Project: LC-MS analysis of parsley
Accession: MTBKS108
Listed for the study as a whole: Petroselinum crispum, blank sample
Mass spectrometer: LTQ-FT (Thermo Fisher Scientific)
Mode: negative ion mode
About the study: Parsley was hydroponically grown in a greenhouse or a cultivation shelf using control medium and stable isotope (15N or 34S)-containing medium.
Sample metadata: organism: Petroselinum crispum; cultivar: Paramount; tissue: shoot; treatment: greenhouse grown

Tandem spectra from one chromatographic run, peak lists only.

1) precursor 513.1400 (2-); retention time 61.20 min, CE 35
mz:163.0382 y:49
mz:211.1494 y:10
mz:291.1711 y:30
mz:349.1827 y:100
mz:367.1391 y:32
mz:381.2707 y:6
mz:469.3206 y:39
mz:491.3939 y:7
mz:771.0062 y:11
mz:881.1570 y:14

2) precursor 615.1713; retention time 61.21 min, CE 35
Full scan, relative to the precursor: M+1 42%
mz:307.1071 y:22
mz:427.2908 y:64
mz:469.2584 y:100
mz:471.2177 y:97
mz:509.2372 y:20
mz:513.2338 y:20
mz:525.1978 y:14
mz:553.2784 y:50
mz:571.3422 y:26
mz:597.1902 y:20

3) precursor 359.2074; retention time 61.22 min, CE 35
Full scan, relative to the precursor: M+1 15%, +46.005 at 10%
mz:231.1920 y:4
mz:285.2076 y:5
mz:299.0641 y:14
mz:301.1348 y:6
mz:313.1475 y:9
mz:315.2710 y:14
mz:327.2133 y:8
mz:340.2922 y:7
mz:341.2986 y:100
mz:343.1959 y:12

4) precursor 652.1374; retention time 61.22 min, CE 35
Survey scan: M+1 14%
mz:271.0809 y:12
mz:283.2369 y:14
mz:284.0762 y:35
mz:285.1338 y:34
mz:286.0875 y:10
mz:298.0005 y:30
mz:299.0713 y:100
mz:300.1461 y:33
mz:327.2995 y:9
mz:608.2639 y:8

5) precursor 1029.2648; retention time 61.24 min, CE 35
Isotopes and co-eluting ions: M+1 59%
mz:291.0648 y:2
mz:367.1509 y:3
mz:617.0187 y:3
mz:659.1451 y:3
mz:821.0642 y:6
mz:985.1433 y:100

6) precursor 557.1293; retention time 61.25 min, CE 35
mz:471.2239 y:3
mz:513.1358 y:100
mz:535.1482 y:10

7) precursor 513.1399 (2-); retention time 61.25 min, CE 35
mz:163.0496 y:51
mz:211.1532 y:10
mz:291.1739 y:31
mz:325.1850 y:7
mz:349.1722 y:100
mz:367.1486 y:30
mz:469.1143 y:32
mz:659.2359 y:7
mz:863.2900 y:9
mz:881.0661 y:13

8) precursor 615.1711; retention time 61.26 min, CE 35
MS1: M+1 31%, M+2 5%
mz:349.1891 y:13
mz:427.1533 y:49
mz:451.2719 y:18
mz:469.2655 y:86
mz:471.1708 y:100
mz:509.2214 y:16
mz:513.1321 y:16
mz:553.1379 y:27
mz:571.3193 y:22
mz:597.2897 y:20

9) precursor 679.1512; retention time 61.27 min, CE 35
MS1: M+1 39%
mz:533.4783 y:5
mz:545.1804 y:3
mz:551.3210 y:3
mz:587.1212 y:4
mz:587.9916 y:4
mz:605.2159 y:3
mz:632.9150 y:3
mz:635.0994 y:100
mz:637.2150 y:4
mz:661.2397 y:4

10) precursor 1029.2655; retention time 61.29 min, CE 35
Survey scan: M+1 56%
mz:291.0787 y:3
mz:367.2496 y:2
mz:617.0423 y:3
mz:659.0836 y:3
mz:821.1499 y:8
mz:984.5411 y:10
mz:985.1998 y:100

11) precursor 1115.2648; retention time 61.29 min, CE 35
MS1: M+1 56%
mz:659.2191 y:6
mz:702.7525 y:6
mz:863.1476 y:2
mz:1027.0867 y:100
mz:1028.9548 y:5
mz:1070.8379 y:34

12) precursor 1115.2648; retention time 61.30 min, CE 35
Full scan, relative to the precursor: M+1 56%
mz:367.2458 y:4
mz:659.1453 y:4
mz:660.1570 y:5
mz:702.7797 y:3
mz:704.0870 y:3
mz:1009.7871 y:3
mz:1028.0616 y:100
mz:1028.8865 y:8
mz:1071.3062 y:10
mz:1072.0559 y:48

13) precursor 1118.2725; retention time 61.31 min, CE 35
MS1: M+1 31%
mz:605.3954 y:13
mz:612.1407 y:12
mz:662.3234 y:13
mz:838.1006 y:12
mz:882.7887 y:13
mz:1029.9102 y:100
mz:1031.5487 y:21
mz:1071.6978 y:15
mz:1074.4321 y:36
mz:1086.7893 y:9

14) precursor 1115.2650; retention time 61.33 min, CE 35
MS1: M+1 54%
mz:658.9930 y:14
mz:702.8836 y:8
mz:842.1300 y:2
mz:985.2081 y:6
mz:1027.2212 y:100
mz:1070.9381 y:50

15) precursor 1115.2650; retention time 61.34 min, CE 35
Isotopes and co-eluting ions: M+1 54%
mz:659.4401 y:7
mz:660.2078 y:7
mz:703.9309 y:7
mz:863.8552 y:5
mz:935.4187 y:7
mz:986.2825 y:5
mz:1028.0046 y:100
mz:1028.6943 y:7
mz:1071.0999 y:9
mz:1072.0247 y:59

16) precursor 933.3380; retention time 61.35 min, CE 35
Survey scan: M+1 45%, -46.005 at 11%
mz:563.0278 y:9
mz:599.1240 y:9
mz:631.2244 y:11
mz:757.2141 y:45
mz:799.1794 y:29
mz:811.3040 y:6
mz:888.5678 y:7
mz:889.3637 y:100
mz:910.7485 y:6
mz:915.3022 y:18

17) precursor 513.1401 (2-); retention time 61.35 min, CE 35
mz:291.0754 y:100
mz:292.2045 y:77
mz:349.1556 y:39
mz:350.1745 y:63
mz:367.1968 y:80
mz:368.2172 y:63
mz:470.2816 y:29
mz:492.1281 y:65
mz:864.1472 y:29
mz:882.2338 y:52

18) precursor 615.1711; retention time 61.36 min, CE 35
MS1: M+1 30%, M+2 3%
mz:350.0705 y:16
mz:428.2951 y:47
mz:469.2834 y:24
mz:470.3224 y:100
mz:471.4455 y:28
mz:472.1898 y:40
mz:510.3036 y:18
mz:554.1959 y:48
mz:572.4374 y:30
mz:598.2436 y:25

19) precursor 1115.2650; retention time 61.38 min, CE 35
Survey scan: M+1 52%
mz:704.2068 y:21
mz:843.6134 y:12
mz:979.9131 y:10
mz:1029.1262 y:100
mz:1031.4026 y:11
mz:1055.0593 y:9
mz:1072.4080 y:20
mz:1073.0459 y:32
mz:1087.1047 y:10
mz:1098.6132 y:11

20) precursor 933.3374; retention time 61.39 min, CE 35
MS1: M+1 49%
mz:354.9625 y:4
mz:499.1524 y:11
mz:563.0030 y:8
mz:713.3704 y:6
mz:757.0162 y:11
mz:765.4232 y:6
mz:799.1865 y:52
mz:842.7273 y:4
mz:889.2219 y:100
mz:901.4547 y:5

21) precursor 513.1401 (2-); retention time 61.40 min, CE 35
mz:162.9880 y:54
mz:291.0880 y:100
mz:349.1606 y:90
mz:367.0774 y:81
mz:469.2641 y:34
mz:491.1736 y:18
mz:659.1616 y:24
mz:863.0212 y:22
mz:881.0090 y:39
mz:882.1092 y:16

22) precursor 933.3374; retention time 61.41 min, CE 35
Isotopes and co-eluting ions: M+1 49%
mz:415.2584 y:18
mz:739.1974 y:17
mz:757.7167 y:42
mz:799.1398 y:15
mz:800.4307 y:79
mz:867.9791 y:20
mz:889.7415 y:51
mz:890.4326 y:100
mz:911.7586 y:24
mz:919.4089 y:24

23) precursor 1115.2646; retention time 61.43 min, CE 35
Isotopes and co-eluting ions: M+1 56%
mz:367.2133 y:8
mz:743.3057 y:7
mz:924.5347 y:4
mz:987.3055 y:4
mz:1027.1519 y:11
mz:1029.1458 y:100
mz:1031.0796 y:4
mz:1072.6514 y:23
mz:1073.3735 y:32
mz:1099.2871 y:4

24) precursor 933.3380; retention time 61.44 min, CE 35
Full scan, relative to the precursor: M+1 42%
mz:652.5975 y:4
mz:750.3935 y:7
mz:758.0973 y:6
mz:758.7977 y:7
mz:788.2752 y:16
mz:799.0653 y:10
mz:799.9926 y:17
mz:800.6340 y:6
mz:810.2679 y:4
mz:890.2729 y:100

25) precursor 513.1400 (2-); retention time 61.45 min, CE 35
mz:163.1049 y:41
mz:291.0304 y:100
mz:292.0764 y:12
mz:349.1860 y:84
mz:367.1128 y:77
mz:469.1531 y:31
mz:659.1024 y:22
mz:863.1633 y:21
mz:881.2232 y:46
mz:882.1817 y:18

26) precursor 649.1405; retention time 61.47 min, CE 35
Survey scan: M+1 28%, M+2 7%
mz:546.2319 y:2
mz:563.1657 y:2
mz:587.4739 y:2
mz:605.1549 y:100
mz:630.2383 y:4
mz:631.2858 y:6

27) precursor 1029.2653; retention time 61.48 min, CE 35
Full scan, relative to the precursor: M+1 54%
mz:563.2855 y:7
mz:618.5326 y:7
mz:660.1719 y:7
mz:860.1897 y:7
mz:867.1497 y:12
mz:985.3928 y:8
mz:986.7612 y:100
mz:987.4449 y:70
mz:999.9570 y:11
mz:1012.5612 y:11

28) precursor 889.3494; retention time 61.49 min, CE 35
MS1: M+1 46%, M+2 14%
mz:269.1087 y:6
mz:563.3354 y:3
mz:569.0429 y:2
mz:587.2235 y:100
mz:605.3063 y:52
mz:768.3781 y:3
mz:780.8753 y:4
mz:845.1010 y:4
mz:847.2624 y:3
mz:871.2585 y:3

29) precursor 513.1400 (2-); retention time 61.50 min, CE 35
mz:163.0171 y:30
mz:291.1252 y:100
mz:292.1649 y:50
mz:349.0667 y:24
mz:350.1190 y:33
mz:367.0516 y:77
mz:368.1530 y:46
mz:470.2285 y:46
mz:864.2244 y:32
mz:882.1358 y:50

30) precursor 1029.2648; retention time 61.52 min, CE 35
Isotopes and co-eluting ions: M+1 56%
mz:326.1505 y:5
mz:356.9768 y:3
mz:545.1343 y:4
mz:808.1095 y:6
mz:821.2856 y:6
mz:823.2747 y:8
mz:860.5818 y:5
mz:910.5457 y:5
mz:987.3264 y:100
mz:988.0908 y:3

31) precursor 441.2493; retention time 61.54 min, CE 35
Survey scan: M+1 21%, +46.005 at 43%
mz:237.1854 y:8
mz:293.1893 y:8
mz:323.2382 y:47
mz:339.3408 y:21
mz:351.0681 y:9
mz:377.2700 y:9
mz:381.2163 y:100
mz:395.3585 y:27
mz:397.1914 y:26
mz:405.4003 y:8

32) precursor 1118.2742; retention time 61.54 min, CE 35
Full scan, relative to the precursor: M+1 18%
mz:530.2231 y:28
mz:705.9899 y:52
mz:866.2443 y:49
mz:906.4199 y:45
mz:931.7991 y:28
mz:985.4685 y:42
mz:1015.6337 y:39
mz:1029.1152 y:50
mz:1030.1575 y:100
mz:1073.9185 y:70

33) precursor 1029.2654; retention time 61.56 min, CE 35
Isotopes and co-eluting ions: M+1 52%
mz:822.2838 y:8
mz:849.4498 y:3
mz:985.4263 y:7
mz:986.1821 y:100
mz:1011.0969 y:4
mz:1012.4382 y:2

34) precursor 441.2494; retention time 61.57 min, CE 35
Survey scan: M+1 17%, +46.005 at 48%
mz:237.2160 y:7
mz:323.1919 y:21
mz:339.1740 y:32
mz:379.2676 y:9
mz:381.1566 y:100
mz:387.3998 y:12
mz:395.1800 y:17
mz:397.2967 y:21
mz:399.2892 y:12
mz:423.3136 y:43

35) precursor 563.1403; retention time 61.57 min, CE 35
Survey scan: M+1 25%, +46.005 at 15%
mz:269.1028 y:100
mz:311.2234 y:2
mz:431.1783 y:16
mz:443.2551 y:5

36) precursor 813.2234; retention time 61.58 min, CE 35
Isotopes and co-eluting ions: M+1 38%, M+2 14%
mz:544.9282 y:42
mz:587.1954 y:100
mz:605.2243 y:64
mz:637.5096 y:42
mz:655.0038 y:33
mz:691.4450 y:36
mz:750.6078 y:75
mz:767.2315 y:50
mz:769.4682 y:36
mz:794.3436 y:34

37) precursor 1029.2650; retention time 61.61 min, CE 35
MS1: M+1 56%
mz:291.1277 y:3
mz:325.3611 y:2
mz:660.1445 y:7
mz:702.8680 y:2
mz:703.8156 y:3
mz:822.1584 y:9
mz:840.4271 y:3
mz:944.4038 y:4
mz:986.1173 y:100

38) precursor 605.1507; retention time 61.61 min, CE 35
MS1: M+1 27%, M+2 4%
mz:269.0615 y:100
mz:311.1663 y:3
mz:443.1561 y:6
mz:473.2637 y:26
mz:545.2366 y:35
mz:563.1421 y:73

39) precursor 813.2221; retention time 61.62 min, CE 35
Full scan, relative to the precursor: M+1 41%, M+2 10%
mz:543.6189 y:41
mz:587.2336 y:46
mz:605.1789 y:36
mz:637.3914 y:24
mz:667.1576 y:58
mz:737.1931 y:24
mz:748.1968 y:24
mz:769.2067 y:100
mz:794.8693 y:23
mz:795.6962 y:36

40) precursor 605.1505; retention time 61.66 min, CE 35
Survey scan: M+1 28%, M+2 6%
mz:269.0553 y:100
mz:311.0764 y:4
mz:443.2659 y:5
mz:455.1345 y:3
mz:473.1610 y:31
mz:545.2408 y:33
mz:563.2546 y:69

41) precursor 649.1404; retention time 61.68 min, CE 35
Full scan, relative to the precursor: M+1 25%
mz:297.9643 y:4
mz:300.1961 y:6
mz:545.5453 y:5
mz:591.2256 y:5
mz:604.2400 y:17
mz:605.3915 y:22
mz:606.1710 y:100
mz:627.7098 y:10
mz:630.9647 y:6
mz:632.2929 y:26

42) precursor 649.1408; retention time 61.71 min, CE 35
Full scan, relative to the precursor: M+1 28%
mz:299.2064 y:6
mz:487.2417 y:3
mz:505.1555 y:3
mz:523.5852 y:3
mz:588.1711 y:5
mz:590.4615 y:8
mz:605.0058 y:12
mz:606.2546 y:100
mz:632.3413 y:14
mz:641.5552 y:6

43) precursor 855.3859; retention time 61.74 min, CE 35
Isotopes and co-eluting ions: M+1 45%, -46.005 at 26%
mz:417.3242 y:31
mz:733.9532 y:53
mz:767.0275 y:42
mz:774.7047 y:36
mz:777.3115 y:33
mz:811.1880 y:78
mz:811.7993 y:49
mz:813.5707 y:100
mz:831.7776 y:62
mz:837.3816 y:48

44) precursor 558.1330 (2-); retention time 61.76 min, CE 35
mz:513.4051 y:100
mz:514.2424 y:68
mz:535.4517 y:25
mz:536.1854 y:4
mz:540.2809 y:2

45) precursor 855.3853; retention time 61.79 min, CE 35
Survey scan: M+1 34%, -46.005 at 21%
mz:587.2548 y:18
mz:651.5092 y:16
mz:783.6661 y:29
mz:795.1295 y:23
mz:795.7322 y:16
mz:809.3416 y:55
mz:810.6071 y:61
mz:811.4832 y:55
mz:813.3943 y:100
mz:832.7238 y:18

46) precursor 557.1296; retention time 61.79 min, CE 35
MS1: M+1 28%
mz:471.1414 y:3
mz:513.1091 y:100
mz:535.0350 y:14

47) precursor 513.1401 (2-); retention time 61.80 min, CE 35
mz:163.0749 y:59
mz:291.1127 y:53
mz:325.2690 y:10
mz:349.2480 y:100
mz:367.1632 y:42
mz:469.2454 y:48
mz:659.2186 y:11
mz:863.2894 y:15
mz:881.0568 y:25
mz:882.2133 y:7

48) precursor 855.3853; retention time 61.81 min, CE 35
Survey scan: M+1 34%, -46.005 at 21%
mz:486.1455 y:27
mz:551.3069 y:18
mz:630.7028 y:19
mz:780.1135 y:22
mz:793.4232 y:60
mz:796.4691 y:26
mz:797.4283 y:26
mz:807.7800 y:21
mz:814.7012 y:100
mz:838.1918 y:51

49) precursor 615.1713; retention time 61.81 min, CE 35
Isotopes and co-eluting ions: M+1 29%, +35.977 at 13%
mz:307.2452 y:15
mz:427.1823 y:45
mz:451.1260 y:17
mz:469.0881 y:100
mz:471.1629 y:77
mz:509.2073 y:20
mz:513.2647 y:20
mz:553.3450 y:18
mz:571.2924 y:19
mz:597.3000 y:22

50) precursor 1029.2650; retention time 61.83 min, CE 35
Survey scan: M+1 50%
mz:291.1310 y:3
mz:659.2697 y:8
mz:821.2042 y:7
mz:942.5398 y:2
mz:985.0839 y:100

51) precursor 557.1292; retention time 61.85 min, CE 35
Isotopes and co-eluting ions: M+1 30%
mz:349.2013 y:3
mz:471.1447 y:3
mz:513.1801 y:100
mz:535.0721 y:8

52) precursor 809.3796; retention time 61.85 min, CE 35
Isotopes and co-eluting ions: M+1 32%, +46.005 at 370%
mz:397.1371 y:12
mz:415.1454 y:9
mz:559.2514 y:100
mz:577.1813 y:49
mz:647.1811 y:2

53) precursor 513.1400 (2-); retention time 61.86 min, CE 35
mz:162.9920 y:40
mz:187.0428 y:6
mz:291.1453 y:39
mz:349.1532 y:100
mz:367.1180 y:28
mz:469.1675 y:33
mz:495.2837 y:5
mz:659.1260 y:5
mz:863.4324 y:6
mz:881.1363 y:9

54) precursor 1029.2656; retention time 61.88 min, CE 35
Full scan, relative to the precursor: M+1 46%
mz:659.2319 y:10
mz:703.0510 y:5
mz:821.1752 y:6
mz:943.1643 y:3
mz:985.1628 y:100

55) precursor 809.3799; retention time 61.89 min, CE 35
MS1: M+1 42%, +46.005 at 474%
mz:397.2714 y:14
mz:415.1177 y:11
mz:559.2766 y:100
mz:577.2734 y:55

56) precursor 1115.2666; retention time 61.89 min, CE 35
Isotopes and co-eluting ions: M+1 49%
mz:351.1713 y:4
mz:367.2840 y:4
mz:996.5696 y:5
mz:1010.6401 y:3
mz:1027.1671 y:100
mz:1028.3567 y:21
mz:1029.2047 y:8
mz:1053.4282 y:5
mz:1055.4174 y:4
mz:1071.0198 y:55

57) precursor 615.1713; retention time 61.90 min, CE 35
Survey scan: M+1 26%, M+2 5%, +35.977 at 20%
mz:307.2180 y:18
mz:427.2653 y:46
mz:469.1881 y:100
mz:471.1913 y:75
mz:509.2809 y:16
mz:513.2142 y:25
mz:525.2462 y:9
mz:553.1970 y:19
mz:571.3762 y:17
mz:597.1675 y:19

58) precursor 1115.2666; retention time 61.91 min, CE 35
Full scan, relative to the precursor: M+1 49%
mz:996.6791 y:17
mz:997.7651 y:8
mz:1023.9482 y:6
mz:1028.1665 y:100
mz:1029.2827 y:13
mz:1030.3120 y:9
mz:1055.5302 y:8
mz:1071.9009 y:44
mz:1083.1989 y:8
mz:1097.7329 y:8

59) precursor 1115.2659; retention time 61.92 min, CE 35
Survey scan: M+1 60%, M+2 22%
mz:367.0234 y:7
mz:702.9669 y:7
mz:863.0031 y:5
mz:963.4022 y:4
mz:996.4055 y:16
mz:1027.2399 y:100
mz:1028.4658 y:39
mz:1055.4315 y:21
mz:1071.0905 y:41
mz:1093.1898 y:6

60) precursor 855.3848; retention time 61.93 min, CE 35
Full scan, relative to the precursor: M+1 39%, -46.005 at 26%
mz:367.9562 y:16
mz:545.1785 y:11
mz:587.2004 y:38
mz:589.2440 y:12
mz:685.0818 y:12
mz:697.2774 y:28
mz:725.3541 y:14
mz:797.4854 y:26
mz:812.7158 y:26
mz:813.3659 y:100

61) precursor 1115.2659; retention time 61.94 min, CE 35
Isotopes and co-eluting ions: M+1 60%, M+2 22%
mz:513.5293 y:16
mz:969.3813 y:20
mz:996.5667 y:74
mz:997.6659 y:18
mz:1027.8270 y:100
mz:1028.4661 y:84
mz:1029.4066 y:50
mz:1055.3760 y:45
mz:1056.1772 y:20
mz:1072.0054 y:90

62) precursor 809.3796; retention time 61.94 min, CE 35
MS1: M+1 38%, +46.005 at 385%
mz:397.3007 y:26
mz:415.2192 y:20
mz:416.3286 y:13
mz:559.1938 y:100
mz:560.2888 y:94
mz:577.1870 y:42
mz:578.2476 y:74
mz:647.9680 y:5
mz:766.2276 y:9
mz:792.4149 y:5

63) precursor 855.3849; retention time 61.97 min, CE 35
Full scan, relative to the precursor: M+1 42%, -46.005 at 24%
mz:514.2565 y:24
mz:535.4873 y:24
mz:587.2443 y:30
mz:648.5934 y:19
mz:705.3430 y:25
mz:728.8710 y:28
mz:810.9712 y:45
mz:813.0257 y:100
mz:813.6303 y:28
mz:815.4191 y:26

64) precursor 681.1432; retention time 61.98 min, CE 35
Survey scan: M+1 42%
mz:271.1520 y:17
mz:299.1539 y:27
mz:300.1769 y:16
mz:314.2300 y:60
mz:315.1030 y:32
mz:327.3459 y:17
mz:328.1005 y:28
mz:329.1210 y:100
mz:459.2461 y:16
mz:637.1895 y:31

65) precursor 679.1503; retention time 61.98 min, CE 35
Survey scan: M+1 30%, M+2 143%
mz:547.3712 y:2
mz:563.2818 y:4
mz:605.0678 y:2
mz:619.3188 y:3
mz:635.1354 y:100
mz:660.3375 y:6
mz:661.2230 y:4

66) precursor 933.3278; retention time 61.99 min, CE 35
mz:315.1121 y:4
mz:397.1207 y:9
mz:415.2701 y:49
mz:433.2977 y:10
mz:499.1700 y:38
mz:587.1526 y:4
mz:739.3577 y:9
mz:757.2569 y:23
mz:799.1485 y:100
mz:889.1926 y:21

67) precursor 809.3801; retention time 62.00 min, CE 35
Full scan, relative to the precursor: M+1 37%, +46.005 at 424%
mz:397.1917 y:13
mz:398.1782 y:11
mz:415.2439 y:11
mz:416.2286 y:8
mz:559.2706 y:100
mz:560.3715 y:100
mz:577.1380 y:42
mz:578.2887 y:42
mz:647.2930 y:8
mz:764.1899 y:7

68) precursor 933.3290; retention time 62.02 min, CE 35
mz:295.0375 y:9
mz:355.2510 y:7
mz:397.0689 y:9
mz:415.1781 y:42
mz:433.2243 y:20
mz:499.2544 y:48
mz:757.2308 y:23
mz:799.2410 y:100
mz:889.3051 y:23
mz:911.3792 y:7

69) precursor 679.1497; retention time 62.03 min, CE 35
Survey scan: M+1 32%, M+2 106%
mz:587.4058 y:2
mz:632.9926 y:2
mz:635.1052 y:100

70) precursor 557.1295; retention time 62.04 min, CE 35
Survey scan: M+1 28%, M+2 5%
mz:472.1754 y:4
mz:513.1580 y:46
mz:514.0455 y:100
mz:535.4398 y:11
mz:540.2682 y:9

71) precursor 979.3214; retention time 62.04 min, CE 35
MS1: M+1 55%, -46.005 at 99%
mz:575.5651 y:34
mz:587.1525 y:100
mz:665.2086 y:19
mz:694.2629 y:20
mz:815.3909 y:24
mz:833.1224 y:28
mz:857.6277 y:17
mz:875.2856 y:16
mz:941.5692 y:23
mz:960.3860 y:34

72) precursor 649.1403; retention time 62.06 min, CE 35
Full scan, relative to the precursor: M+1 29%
mz:501.3450 y:6
mz:502.2425 y:13
mz:587.3393 y:5
mz:588.2059 y:3
mz:589.3627 y:4
mz:604.5594 y:7
mz:605.3032 y:100
mz:612.7181 y:3
mz:630.3033 y:6
mz:631.4045 y:3

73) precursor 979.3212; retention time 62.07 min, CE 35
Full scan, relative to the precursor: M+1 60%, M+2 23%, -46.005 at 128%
mz:531.0410 y:30
mz:587.3321 y:100
mz:815.4921 y:63
mz:829.9018 y:42
mz:833.1855 y:37
mz:854.3782 y:56
mz:932.0445 y:58
mz:935.1074 y:90
mz:937.2072 y:35
mz:961.6856 y:75

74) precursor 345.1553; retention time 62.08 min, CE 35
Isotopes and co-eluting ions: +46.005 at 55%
mz:112.9622 y:8
mz:161.0043 y:45
mz:183.0766 y:100
mz:257.1127 y:7
mz:280.9731 y:13
mz:283.3223 y:16
mz:299.0782 y:15
mz:301.0693 y:12
mz:309.2789 y:9
mz:327.1400 y:46

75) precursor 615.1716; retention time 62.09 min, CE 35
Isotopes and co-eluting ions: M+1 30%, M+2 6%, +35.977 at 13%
mz:428.3170 y:66
mz:469.1881 y:42
mz:470.2149 y:84
mz:471.2390 y:27
mz:472.0247 y:100
mz:514.2413 y:35
mz:554.2039 y:37
mz:572.4349 y:39
mz:597.3475 y:31
mz:598.2842 y:40

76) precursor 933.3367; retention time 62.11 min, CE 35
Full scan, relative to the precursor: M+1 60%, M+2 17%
mz:295.1118 y:14
mz:296.1691 y:15
mz:415.3356 y:26
mz:416.2995 y:19
mz:485.2377 y:9
mz:714.1429 y:10
mz:758.0184 y:17
mz:799.1280 y:28
mz:800.2199 y:100
mz:890.3930 y:59

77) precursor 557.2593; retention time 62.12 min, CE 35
mz:471.1267 y:4
mz:513.1071 y:100
mz:535.1512 y:3

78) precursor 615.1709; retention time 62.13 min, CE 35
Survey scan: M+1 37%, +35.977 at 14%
mz:428.1660 y:48
mz:451.2054 y:28
mz:469.1479 y:61
mz:470.1465 y:100
mz:472.0945 y:92
mz:510.4189 y:27
mz:554.0401 y:43
mz:572.3513 y:53
mz:597.5512 y:33
mz:598.4190 y:31

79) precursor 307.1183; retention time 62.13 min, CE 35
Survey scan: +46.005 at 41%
mz:144.9217 y:29
mz:163.0435 y:35
mz:189.0144 y:14
mz:191.0370 y:31
mz:217.2507 y:100
mz:227.0688 y:13
mz:233.0889 y:29
mz:245.1236 y:29
mz:263.2178 y:13
mz:289.0784 y:61

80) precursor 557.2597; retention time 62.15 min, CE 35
mz:471.1686 y:3
mz:513.1334 y:100
mz:535.1788 y:2
mz:539.0972 y:3

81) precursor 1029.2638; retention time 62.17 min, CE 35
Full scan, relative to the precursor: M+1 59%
mz:292.2056 y:6
mz:606.4424 y:4
mz:703.7878 y:4
mz:791.4174 y:3
mz:822.1801 y:11
mz:942.3378 y:5
mz:943.7993 y:4
mz:968.8513 y:3
mz:985.5739 y:16
mz:986.3026 y:100

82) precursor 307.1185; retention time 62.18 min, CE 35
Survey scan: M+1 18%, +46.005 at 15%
mz:163.0295 y:22
mz:189.0726 y:17
mz:191.1240 y:17
mz:207.0888 y:15
mz:217.1123 y:100
mz:233.1031 y:25
mz:245.1402 y:40
mz:263.1616 y:22
mz:276.9878 y:19
mz:288.9489 y:85

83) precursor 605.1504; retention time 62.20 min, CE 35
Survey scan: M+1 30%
mz:269.0549 y:100
mz:311.1112 y:5
mz:443.1245 y:5
mz:455.1872 y:2
mz:473.2043 y:29
mz:545.1125 y:35
mz:563.1688 y:67

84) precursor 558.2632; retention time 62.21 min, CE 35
mz:174.9291 y:5
mz:472.2841 y:3
mz:497.4530 y:7
mz:498.2318 y:4
mz:513.5265 y:13
mz:514.1667 y:100
mz:521.9988 y:5
mz:535.2377 y:6
mz:539.3098 y:13
mz:540.3122 y:10

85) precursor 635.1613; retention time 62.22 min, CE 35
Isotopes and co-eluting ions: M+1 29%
mz:284.0990 y:20
mz:299.0485 y:100
mz:341.1099 y:4
mz:473.1134 y:3
mz:532.9156 y:4
mz:575.1313 y:17
mz:592.6713 y:4
mz:593.2744 y:23
mz:612.8177 y:63
mz:617.0744 y:5

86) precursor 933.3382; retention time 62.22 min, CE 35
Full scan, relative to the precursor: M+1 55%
mz:288.3026 y:13
mz:306.1682 y:34
mz:524.3260 y:20
mz:525.3548 y:29
mz:799.2297 y:23
mz:800.2623 y:45
mz:813.2037 y:23
mz:847.4716 y:39
mz:890.2966 y:100
mz:916.2667 y:22

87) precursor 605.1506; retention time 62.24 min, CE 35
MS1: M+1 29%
mz:268.0549 y:2
mz:269.0543 y:100
mz:311.1473 y:5
mz:443.1978 y:5
mz:455.1183 y:3
mz:473.1553 y:29
mz:545.1868 y:38
mz:563.2625 y:73

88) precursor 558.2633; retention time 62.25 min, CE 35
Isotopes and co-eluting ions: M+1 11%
mz:175.0210 y:6
mz:439.1392 y:3
mz:497.2098 y:12
mz:498.1688 y:3
mz:512.4276 y:3
mz:513.5672 y:48
mz:514.2634 y:100
mz:535.2639 y:3
mz:539.1420 y:18
mz:540.3128 y:7

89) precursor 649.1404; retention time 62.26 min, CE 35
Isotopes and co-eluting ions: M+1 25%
mz:588.2817 y:4
mz:604.3486 y:12
mz:605.4587 y:33
mz:606.2540 y:100
mz:607.5364 y:6
mz:608.8920 y:7
mz:617.3035 y:5
mz:619.3994 y:4
mz:628.2206 y:3
mz:631.9937 y:14

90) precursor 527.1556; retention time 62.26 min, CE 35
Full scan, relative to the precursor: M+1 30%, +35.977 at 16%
mz:177.1136 y:8
mz:186.9448 y:8
mz:303.3014 y:7
mz:306.1041 y:6
mz:349.1927 y:100
mz:439.2653 y:12
mz:451.0753 y:6
mz:490.9926 y:8
mz:495.2825 y:81
mz:508.9194 y:20

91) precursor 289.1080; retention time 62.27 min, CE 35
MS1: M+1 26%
mz:192.0115 y:17
mz:199.1075 y:5
mz:205.0630 y:14
mz:215.1600 y:4
mz:217.1877 y:10
mz:227.1288 y:10
mz:243.1635 y:10
mz:245.2001 y:5
mz:261.1569 y:65
mz:271.2835 y:100

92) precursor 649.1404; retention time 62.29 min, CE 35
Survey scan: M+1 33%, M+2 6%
mz:297.1460 y:3
mz:299.3129 y:4
mz:417.9498 y:4
mz:474.4200 y:4
mz:588.3483 y:7
mz:604.3028 y:10
mz:606.1236 y:100
mz:628.3456 y:6
mz:631.4166 y:6
mz:632.5634 y:7

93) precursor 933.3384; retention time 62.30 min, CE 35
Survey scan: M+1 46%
mz:288.2982 y:17
mz:306.1803 y:17
mz:433.3665 y:14
mz:757.2018 y:18
mz:799.3586 y:21
mz:846.4655 y:95
mz:854.5490 y:12
mz:883.1910 y:12
mz:889.2358 y:100
mz:915.7737 y:28

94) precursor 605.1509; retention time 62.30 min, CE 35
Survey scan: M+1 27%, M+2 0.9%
mz:269.0595 y:84
mz:270.1863 y:74
mz:444.2667 y:5
mz:456.2223 y:4
mz:473.3202 y:13
mz:474.2342 y:38
mz:545.1728 y:5
mz:546.2191 y:43
mz:563.0218 y:12
mz:564.1908 y:100

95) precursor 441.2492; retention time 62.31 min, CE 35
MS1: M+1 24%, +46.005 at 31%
mz:300.0421 y:41
mz:345.2434 y:21
mz:351.1770 y:25
mz:377.0146 y:21
mz:379.1420 y:53
mz:381.2407 y:85
mz:395.0874 y:58
mz:397.3329 y:51
mz:399.3364 y:33
mz:423.0869 y:100

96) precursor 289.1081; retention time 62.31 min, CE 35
mz:192.0890 y:14
mz:199.1811 y:4
mz:205.0585 y:12
mz:215.1392 y:4
mz:217.2238 y:15
mz:227.0644 y:3
mz:243.0948 y:8
mz:245.1363 y:10
mz:261.0800 y:63
mz:271.2786 y:100

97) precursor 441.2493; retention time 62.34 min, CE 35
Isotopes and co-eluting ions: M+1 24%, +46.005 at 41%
mz:306.7044 y:11
mz:311.2562 y:15
mz:337.3862 y:12
mz:367.1828 y:13
mz:379.1216 y:10
mz:381.2732 y:42
mz:395.0834 y:53
mz:397.3338 y:30
mz:399.4353 y:44
mz:423.2260 y:100

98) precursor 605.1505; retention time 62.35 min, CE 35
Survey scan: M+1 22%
mz:269.0680 y:70
mz:270.0125 y:79
mz:443.3116 y:4
mz:444.2345 y:5
mz:473.2958 y:13
mz:474.2595 y:39
mz:545.1694 y:7
mz:546.2272 y:46
mz:563.2890 y:11
mz:564.2590 y:100

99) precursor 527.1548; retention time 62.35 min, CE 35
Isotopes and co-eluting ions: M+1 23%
mz:187.0467 y:5
mz:349.2227 y:100
mz:424.9671 y:6
mz:450.7755 y:5
mz:465.4792 y:6
mz:481.0140 y:5
mz:482.4639 y:8
mz:493.2917 y:5
mz:495.1430 y:46
mz:497.1776 y:5

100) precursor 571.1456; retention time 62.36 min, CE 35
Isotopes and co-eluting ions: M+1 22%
mz:425.0681 y:11
mz:427.1768 y:16
mz:469.1733 y:11
mz:471.1854 y:14
mz:495.0644 y:10
mz:509.1348 y:15
mz:525.1658 y:12
mz:526.3737 y:8
mz:527.1611 y:100
mz:552.3642 y:21

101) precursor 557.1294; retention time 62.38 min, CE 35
mz:349.1210 y:2
mz:471.1898 y:2
mz:497.3130 y:2
mz:513.1008 y:100
mz:535.1107 y:3
mz:539.2192 y:4

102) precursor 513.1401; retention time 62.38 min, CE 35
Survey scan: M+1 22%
mz:163.0147 y:55
mz:186.9577 y:4
mz:291.1695 y:6
mz:325.0969 y:6
mz:349.0972 y:100
mz:367.1804 y:8
mz:409.4033 y:8
mz:467.0962 y:4
mz:469.2842 y:51
mz:495.4088 y:6

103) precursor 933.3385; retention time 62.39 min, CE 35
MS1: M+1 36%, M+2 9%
mz:375.1625 y:14
mz:587.3008 y:24
mz:640.3623 y:18
mz:750.5637 y:14
mz:828.1808 y:19
mz:846.4256 y:100
mz:870.8716 y:15
mz:889.2666 y:67
mz:915.3381 y:31
mz:917.8552 y:10

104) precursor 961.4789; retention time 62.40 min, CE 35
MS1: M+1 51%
mz:316.2906 y:18
mz:334.3227 y:35
mz:552.3130 y:13
mz:570.3181 y:14
mz:856.3845 y:9
mz:874.4988 y:100
mz:899.9311 y:5
mz:900.6293 y:4
mz:917.3741 y:12
mz:943.5058 y:19

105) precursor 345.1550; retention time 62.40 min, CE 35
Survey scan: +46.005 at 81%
mz:159.1023 y:6
mz:161.0901 y:61
mz:183.1428 y:100
mz:257.2274 y:7
mz:261.1790 y:5
mz:281.0352 y:19
mz:299.1930 y:11
mz:301.2261 y:27
mz:327.2891 y:64
mz:328.2215 y:6

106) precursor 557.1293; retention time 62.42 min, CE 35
mz:471.1597 y:5
mz:513.1332 y:100
mz:539.4164 y:4

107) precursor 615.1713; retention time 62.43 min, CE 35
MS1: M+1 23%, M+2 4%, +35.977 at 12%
mz:307.1473 y:18
mz:427.2511 y:47
mz:451.2514 y:21
mz:469.1948 y:100
mz:471.2048 y:100
mz:509.2025 y:20
mz:513.2455 y:36
mz:553.1141 y:22
mz:571.3254 y:34
mz:597.3649 y:22

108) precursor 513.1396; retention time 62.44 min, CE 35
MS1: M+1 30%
mz:163.0645 y:55
mz:187.0530 y:3
mz:291.1006 y:4
mz:325.1570 y:6
mz:349.0827 y:100
mz:367.1194 y:6
mz:381.3405 y:3
mz:467.0807 y:4
mz:469.2271 y:48
mz:495.3380 y:4

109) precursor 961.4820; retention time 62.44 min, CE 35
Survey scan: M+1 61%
mz:316.2121 y:16
mz:334.1667 y:23
mz:570.4005 y:19
mz:596.3825 y:6
mz:657.5060 y:7
mz:856.4021 y:11
mz:874.4041 y:100
mz:900.4755 y:10
mz:917.4888 y:23
mz:943.4932 y:19

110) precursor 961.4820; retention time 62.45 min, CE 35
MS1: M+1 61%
mz:334.1351 y:13
mz:335.2745 y:19
mz:553.3683 y:10
mz:571.3527 y:14
mz:800.5730 y:8
mz:857.5781 y:11
mz:874.3912 y:17
mz:875.3723 y:100
mz:918.5629 y:19
mz:944.1751 y:25

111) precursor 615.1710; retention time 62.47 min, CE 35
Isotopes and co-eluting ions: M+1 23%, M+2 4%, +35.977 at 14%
mz:307.1001 y:14
mz:427.2656 y:31
mz:451.1699 y:20
mz:469.1387 y:99
mz:471.1058 y:100
mz:509.2382 y:17
mz:513.0831 y:35
mz:553.3074 y:27
mz:571.2409 y:26
mz:597.2053 y:37

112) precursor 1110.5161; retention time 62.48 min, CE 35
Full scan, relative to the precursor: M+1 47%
mz:543.3740 y:2
mz:793.4001 y:2
mz:819.1322 y:5
mz:837.3214 y:100
mz:981.4326 y:37
mz:1017.4404 y:5
mz:1048.4939 y:3
mz:1066.5383 y:3
mz:1074.4082 y:3
mz:1092.3333 y:77

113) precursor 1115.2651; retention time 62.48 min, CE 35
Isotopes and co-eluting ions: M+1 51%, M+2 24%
mz:841.5756 y:21
mz:842.5620 y:13
mz:985.5955 y:8
mz:1008.9790 y:14
mz:1027.0825 y:100
mz:1070.5386 y:22
mz:1071.1753 y:26
mz:1079.7715 y:9
mz:1096.3319 y:22
mz:1097.2516 y:16

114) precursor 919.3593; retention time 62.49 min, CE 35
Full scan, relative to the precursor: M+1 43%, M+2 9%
mz:431.2452 y:52
mz:563.2637 y:31
mz:585.4002 y:25
mz:605.1817 y:35
mz:694.9774 y:42
mz:800.6113 y:49
mz:875.4645 y:100
mz:896.6182 y:25
mz:898.5147 y:43
mz:901.3472 y:65

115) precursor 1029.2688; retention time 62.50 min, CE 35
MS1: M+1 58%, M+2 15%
mz:291.2161 y:4
mz:677.6062 y:9
mz:691.5162 y:5
mz:821.7842 y:4
mz:855.3958 y:5
mz:943.1879 y:4
mz:966.5831 y:4
mz:969.2710 y:5
mz:985.2183 y:100
mz:999.1382 y:6

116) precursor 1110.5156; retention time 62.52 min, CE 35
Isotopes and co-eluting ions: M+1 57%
mz:819.3754 y:6
mz:837.3865 y:100
mz:924.5094 y:4
mz:937.4263 y:4
mz:981.4148 y:46
mz:1017.3408 y:7
mz:1048.3820 y:2
mz:1066.4490 y:4
mz:1074.2936 y:3
mz:1092.3416 y:79

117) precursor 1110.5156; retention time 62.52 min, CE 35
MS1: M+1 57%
mz:820.4366 y:9
mz:837.4196 y:71
mz:838.4701 y:100
mz:981.5033 y:28
mz:982.4672 y:41
mz:1018.1882 y:6
mz:1067.6035 y:5
mz:1075.4768 y:5
mz:1092.5280 y:40
mz:1093.3882 y:92

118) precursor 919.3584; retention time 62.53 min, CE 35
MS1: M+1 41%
mz:545.3222 y:32
mz:563.3180 y:100
mz:603.0897 y:33
mz:694.0613 y:31
mz:757.2712 y:47
mz:815.6073 y:26
mz:822.0107 y:51
mz:829.3602 y:29
mz:833.1846 y:28
mz:875.8357 y:52
